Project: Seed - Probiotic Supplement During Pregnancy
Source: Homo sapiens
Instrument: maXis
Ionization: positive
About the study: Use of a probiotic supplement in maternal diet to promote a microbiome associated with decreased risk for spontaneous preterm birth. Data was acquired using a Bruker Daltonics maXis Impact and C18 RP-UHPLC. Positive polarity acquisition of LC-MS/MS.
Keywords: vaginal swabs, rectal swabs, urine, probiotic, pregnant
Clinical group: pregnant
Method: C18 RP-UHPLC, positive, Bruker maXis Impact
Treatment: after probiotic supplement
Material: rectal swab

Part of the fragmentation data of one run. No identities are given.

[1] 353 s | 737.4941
737.4938/100.0
734.3128/3.6
674.2899/1.8
735.3115/1.7
735.4671/1.1
614.2727/0.9
337.1024/0.7
133.0828/0.7
423.1911/0.7
734.4124/0.6
144.0738/0.5
434.2101/0.5
673.2902/0.5

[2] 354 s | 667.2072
337.0989/100.0
338.1010/15.1
337.2295/10.5
353.1922/10.4
233.0693/9.6
133.0826/7.4
511.1567/7.2
353.1515/7.2
371.2056/6.6
211.0584/6.3
369.1842/5.0
650.3665/5.0
177.1065/4.9
525.1743/4.3
665.4108/4.1
665.4347/4.1
339.1029/3.9
351.2061/3.7
229.0696/3.6
197.0441/3.6
354.1971/3.6
351.1827/3.3
89.0562/3.3
215.0563/3.3

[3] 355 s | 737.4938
737.4938/100.0
735.4763/6.3
734.3138/5.3
337.0999/4.5
265.2485/4.3
674.2883/3.3
243.1317/2.8
133.0835/2.6
735.3124/2.2
149.0563/1.8
734.4056/1.8
421.1586/1.8
338.1021/1.8
326.2648/1.7
681.3024/1.3
177.1082/1.3
425.2444/1.2
650.6215/1.2
554.2553/1.1
423.1748/1.1
89.0579/1.0
184.0637/1.0
734.9026/1.0
424.2405/0.9
434.2004/0.9
650.8727/0.9
207.0979/0.9
675.3046/0.9
123.0410/0.9
614.2623/0.9
303.1528/0.8
421.2023/0.8
337.2365/0.8
651.1288/0.8
159.1225/0.8
323.1821/0.8

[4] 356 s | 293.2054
293.2065/100.0
165.1246/15.4
81.0667/11.5
95.0472/10.7
145.0969/10.4
160.9868/9.8
163.1051/6.5
291.1824/6.4
109.0602/6.3
147.1132/6.3
93.0654/5.8
123.0398/5.8
121.0594/5.3

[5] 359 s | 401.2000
401.1993/100.0
345.1378/41.3
296.2888/33.8
271.0643/10.0
289.0745/8.8
346.1408/7.7
297.2919/6.1
290.0776/2.1
178.9990/1.9
160.9851/1.5
298.2899/1.3
215.0021/1.2

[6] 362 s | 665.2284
351.1141/100.0
337.0983/86.9
663.4201/39.4
352.1172/20.2
338.1020/13.8
335.1200/3.7
357.1399/3.1

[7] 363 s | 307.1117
165.0871/100.0
179.1020/21.9
149.0538/20.2
193.1171/10.0
105.0286/8.9
166.0891/5.6
109.0249/4.7
151.1080/4.3
245.1841/3.9
107.0816/3.9
107.0465/3.5
123.0400/3.4
153.0893/3.3

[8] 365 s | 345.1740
345.1736/100.0
289.1105/51.4
233.0500/15.8
215.0386/11.9
290.1164/4.5
105.0295/3.0
163.0689/2.0
234.0529/1.7

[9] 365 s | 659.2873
345.1736/100.0
346.1765/16.2
337.0985/13.1
289.1122/7.3

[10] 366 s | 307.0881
105.0295/100.0
163.0708/76.0
164.0742/14.7
212.2355/9.4
106.0337/6.9
165.0849/5.7
119.0815/4.2
123.0380/4.1
179.1052/3.7
247.2023/3.6
149.1332/3.5
197.0085/3.3
135.0767/3.2
95.0456/3.2
307.0882/3.2

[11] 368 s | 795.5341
795.5347/100.0
793.4565/1.5
792.4626/0.8
792.9487/0.7
337.0983/0.5

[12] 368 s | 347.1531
291.0906/100.0
235.0276/83.5
347.1522/56.9
155.0626/33.5
292.0938/7.7
105.0297/7.0
345.1896/6.5
327.1749/5.6
217.0184/4.8
101.0547/4.4

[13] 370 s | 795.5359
795.5339/100.0
792.9643/3.0
792.4613/2.6
793.4595/2.5
479.1970/1.0
337.0990/0.8
539.3879/0.8
480.2017/0.7
481.2159/0.6
793.9512/0.5

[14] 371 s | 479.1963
479.1947/100.0
477.2713/6.0
477.3147/6.0
105.0288/2.5
163.0709/2.4
135.1088/2.4
149.1280/2.4
233.0692/2.2
143.0801/2.1
261.1072/1.9
95.0830/1.8
381.0907/1.7
161.1265/1.5
93.0650/1.5
227.1019/1.4
89.0575/1.4

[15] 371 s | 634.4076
154.0815/100.0
365.1285/75.7
454.3447/52.8
142.0820/41.0
172.0918/19.1
366.1326/17.2
436.3323/17.0
455.3485/14.8
424.3344/12.4
155.0852/10.6
632.3639/8.3
124.0724/8.2
632.8665/6.3
437.3396/5.3
293.2022/4.8
425.3391/4.3
143.0846/4.2
136.0720/4.1
137.0552/3.4

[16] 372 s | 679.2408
337.0982/100.0
365.1294/68.2
676.3908/23.7
338.1013/19.0
676.8912/18.7
366.1323/15.3
677.3932/8.3
335.2116/3.6
337.1931/3.5
339.1030/3.1

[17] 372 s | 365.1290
365.1283/100.0
105.0297/14.9
163.0713/2.8
106.0334/2.2
160.9867/2.0
178.9965/1.9
197.0067/1.5
164.0749/1.1
161.9894/0.6
198.0100/0.5

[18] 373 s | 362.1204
105.0296/100.0
163.0708/43.5
160.9863/23.5
178.9964/15.9
197.0069/12.4
106.0330/7.7
164.0739/4.7
215.0165/4.1
341.0612/3.6

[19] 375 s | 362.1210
105.0296/100.0
163.0695/78.3
106.0343/20.5
160.9849/10.8

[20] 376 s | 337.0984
337.0975/100.0
142.9339/46.9
105.0322/13.7
335.2163/8.8
98.9733/5.7
156.9240/5.3
91.0482/5.3

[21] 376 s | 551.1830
149.0553/100.0
105.0297/11.8
150.0588/11.1
193.0808/4.7
333.0876/3.8

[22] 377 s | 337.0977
337.0967/100.0
335.2113/46.7
319.1864/36.4
142.9346/14.8
320.1923/10.1
105.0296/5.7
95.0840/5.3
163.1084/4.9
151.1048/4.8

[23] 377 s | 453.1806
453.1802/100.0
136.9170/6.4
333.1334/5.3
154.9282/4.3
369.1564/2.8
172.9389/2.8
351.1444/2.7
331.1459/2.6
451.2917/2.3
371.1498/1.1
387.1628/1.0
199.1419/0.9
451.1653/0.8
149.0582/0.8
149.1258/0.8
123.1102/0.7
95.0837/0.7
191.1383/0.7
291.1130/0.7
450.2486/0.6
231.2060/0.6

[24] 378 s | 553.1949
553.1945/100.0
333.0873/25.2
106.0458/9.0
551.3120/8.9
149.0550/5.1
551.6484/4.5
334.0908/4.2
388.2976/2.4
551.5574/1.9
431.1572/1.4
105.0296/1.4
550.3159/1.2
233.0734/1.2
370.2865/1.1
389.3009/0.9
133.0811/0.8
493.2307/0.8

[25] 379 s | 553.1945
553.1951/100.0
333.0877/31.5
551.3109/6.7
334.0916/6.3
431.1599/5.4
551.6454/5.2
106.0460/4.2
149.0556/2.7
233.0713/2.2
133.0811/1.7
550.3092/1.7
432.1622/1.5
105.0300/1.0
335.0895/1.0

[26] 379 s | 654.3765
654.3732/100.0
652.0322/8.8
133.0809/7.7
365.1306/7.1
652.3668/7.0
652.7018/4.1
177.1077/3.7
89.0566/3.5
247.2001/3.3
184.0676/3.1
451.2223/3.0
166.0855/2.2
121.0598/2.2
124.0764/2.2
146.0883/2.0
144.0708/1.9
291.2257/1.9
102.0628/1.8
147.0760/1.8
407.1949/1.7
495.2488/1.5
221.1350/1.5
87.0412/1.5
651.4048/1.2
163.0692/1.1
287.1405/0.9
335.1576/0.8
651.3563/0.8
375.1948/0.8
105.0299/0.7
437.2273/0.7
85.0984/0.7
327.1896/0.7

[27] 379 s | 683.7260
683.7232/100.0
365.1283/20.3
366.1317/12.6
163.0700/9.5
681.3862/8.4
681.7152/7.3
511.2527/5.5
337.0975/4.9
682.0520/4.5
133.0813/4.5
680.4550/4.4
338.0996/4.2
511.7563/3.0
247.1985/2.6
681.4491/2.6
343.2151/2.6
177.1074/2.5
243.0531/2.3
339.1526/2.3
451.2214/2.2
339.2436/2.1
291.2260/2.1
89.0566/2.1
337.1992/1.9
367.1358/1.8
166.0863/1.7
121.0600/1.7
102.0642/1.7
165.0870/1.6
124.0767/1.6
341.1869/1.6
512.2606/1.5
105.0289/1.5
340.1812/1.4
338.2003/1.4
225.0450/1.4

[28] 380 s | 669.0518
669.0484/100.0
667.0430/8.7
666.7078/5.4
327.2443/5.0
667.3797/4.7
133.0813/4.1
163.0711/3.7
666.4049/3.6
666.9086/3.5
177.1083/2.8
407.1974/2.4
89.0559/2.2
124.0765/2.0
165.0844/1.8
121.0600/1.8
247.2004/1.7
365.1282/1.6
451.2221/1.6
144.0726/1.6
221.1352/1.4
102.0628/1.3
654.3741/1.1
105.0303/1.1
168.1002/1.0
291.2271/1.0
328.2482/1.0
166.0834/0.9
595.3165/0.9
654.0543/0.8
80.0521/0.8
362.1214/0.8
495.2473/0.8
146.0882/0.8
363.1671/0.8
452.2275/0.8
248.2047/0.7

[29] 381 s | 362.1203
105.0296/100.0
163.0707/54.0
160.9863/22.8
178.9970/18.9
197.0067/13.1
243.0932/11.3
106.0329/8.2
215.0173/7.1
164.0738/6.9

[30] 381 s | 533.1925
163.0708/100.0
105.0298/82.5
503.1296/77.2
362.1205/45.4
381.0941/33.3
399.1047/30.7
504.1331/24.3
301.1029/21.4
149.0552/13.9
521.1401/13.7
160.9865/11.3
164.0741/10.6
178.9966/9.2
382.0976/7.7
400.1078/7.4
106.0331/6.7
197.0071/6.4
363.1233/5.9
505.1349/5.3
522.1436/4.2
240.0842/4.1
341.0624/3.6

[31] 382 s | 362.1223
105.0303/100.0
163.0715/45.5
160.9875/28.3
178.9973/20.5
197.0080/15.2
243.0950/12.9
106.0335/7.0
215.0185/5.5
164.0752/5.0

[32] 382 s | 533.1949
163.0715/100.0
503.1321/91.2
105.0303/88.3
362.1221/48.2
399.1060/37.6
381.0957/37.0
504.1359/28.7
301.1039/26.9
160.9881/13.0
521.1426/13.0
164.0747/11.5
178.9979/9.5
382.0992/8.1
400.1107/7.7
106.0334/7.4
197.0082/7.0
363.1241/6.8
149.0562/6.4
240.0857/5.7
505.1366/5.3
121.0619/4.7
277.0702/4.4
522.1442/4.0
215.0186/3.7
133.0825/3.6
319.0443/3.3
283.0240/3.2
341.0658/3.2
89.0570/3.1
209.0610/3.1
295.0814/3.1
301.0345/3.1

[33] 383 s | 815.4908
815.4864/100.0
133.0833/5.7
812.9811/3.9
812.4784/3.3
177.1092/2.9
89.0576/2.5
291.2291/2.2
813.4821/2.1
247.2030/2.1
124.0785/1.1
121.0622/1.1
155.0968/1.0
102.0651/1.0
165.0888/1.0
813.9832/0.9
87.0416/0.8
146.0909/0.7
221.1360/0.7
131.0676/0.7
147.0782/0.6
175.0937/0.6

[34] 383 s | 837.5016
837.4996/100.0
834.9915/4.2
133.0834/3.9
834.4904/3.9
835.4951/2.3
291.2290/1.9
89.0575/1.7
177.1095/1.7
247.2021/1.6
835.9926/1.0
155.0965/0.9
124.0773/0.8
121.0620/0.8
102.0651/0.8
221.1349/0.7
131.0674/0.7
87.0421/0.6
165.0885/0.6
175.0939/0.6
147.0783/0.5

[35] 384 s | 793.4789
793.4730/100.0
133.0832/6.4
790.9653/5.5
790.4634/5.3
177.1092/3.2
89.0574/3.0
291.2290/2.7
247.2030/2.5
791.4681/2.4
124.0782/1.6
121.0624/1.3
165.0877/1.2
791.9704/1.1
155.0966/1.1
102.0650/1.0
146.0908/1.0
87.0418/0.9
147.0781/0.8
131.0677/0.7
175.0935/0.6
221.1358/0.6
292.2330/0.5

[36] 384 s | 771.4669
771.4593/100.0
133.0833/8.8
768.4509/5.8
768.9534/5.6
177.1094/4.2
89.0572/4.0
247.2030/3.9
291.2285/3.8
769.4560/2.6
427.1040/2.3
124.0778/2.0
121.0621/1.9
155.0962/1.7
102.0651/1.5
146.0911/1.5
165.0883/1.3
87.0415/1.0
769.9571/1.0
147.0780/1.0
131.0685/1.0
221.1364/0.8
292.2312/0.8
365.1326/0.8
175.0924/0.7
248.2065/0.7
134.0865/0.6
199.1228/0.6
80.0527/0.6
149.0924/0.6
163.0721/0.6
168.1044/0.5
85.0987/0.5

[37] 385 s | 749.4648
133.0841/100.0
746.4432/77.5
746.9447/73.4
89.0582/55.3
247.2048/44.5
177.1105/42.2
291.2313/38.1
747.4460/34.5
121.0629/30.2
124.0789/26.1
102.0659/24.7
165.0895/20.6
155.0978/17.4
747.9499/14.9
147.0789/14.1
146.0917/13.2
87.0419/11.9
248.2088/10.5
221.1370/9.8
292.2354/9.6
131.0682/7.9
80.0532/7.7
149.0932/7.6
175.0950/7.5

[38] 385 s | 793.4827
793.4786/100.0
790.9720/3.3
790.4714/3.0
133.0840/3.0
791.4747/1.7
89.0578/1.6
291.2310/1.5
177.1107/1.5
455.2258/1.4
247.2048/1.2
365.1376/1.1
102.0660/0.9
124.0794/0.8
121.0640/0.8
791.9725/0.7
165.0891/0.6
155.0981/0.6
221.1364/0.5
146.0924/0.5
147.0785/0.5

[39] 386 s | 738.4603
133.0843/100.0
705.4261/73.2
451.2317/72.5
705.9269/65.0
407.2048/59.5
144.0755/59.0
247.2046/58.3
89.0582/58.0
177.1107/57.9
291.2317/55.4
495.2579/51.5
735.4272/49.9
166.0886/46.2
735.9279/36.7
706.4282/31.9
713.4105/25.5
188.1021/23.3
363.1772/22.0
713.9090/20.7
121.0630/20.2
221.1374/18.8
539.2839/18.7
452.2341/17.8
736.4293/17.7
147.0787/17.6
165.0894/16.5
210.1162/15.6
292.2339/13.6
408.2071/13.4
496.2602/12.2
149.0943/10.6

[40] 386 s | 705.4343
705.4310/100.0
365.1390/17.0
366.1426/3.3
133.0853/2.9
702.4222/2.6
702.9239/1.8
89.0587/1.7
247.2067/1.4
177.1123/1.3
121.0642/1.1
291.2340/1.1
703.4255/0.8
102.0668/0.7
124.0802/0.7
165.0909/0.6
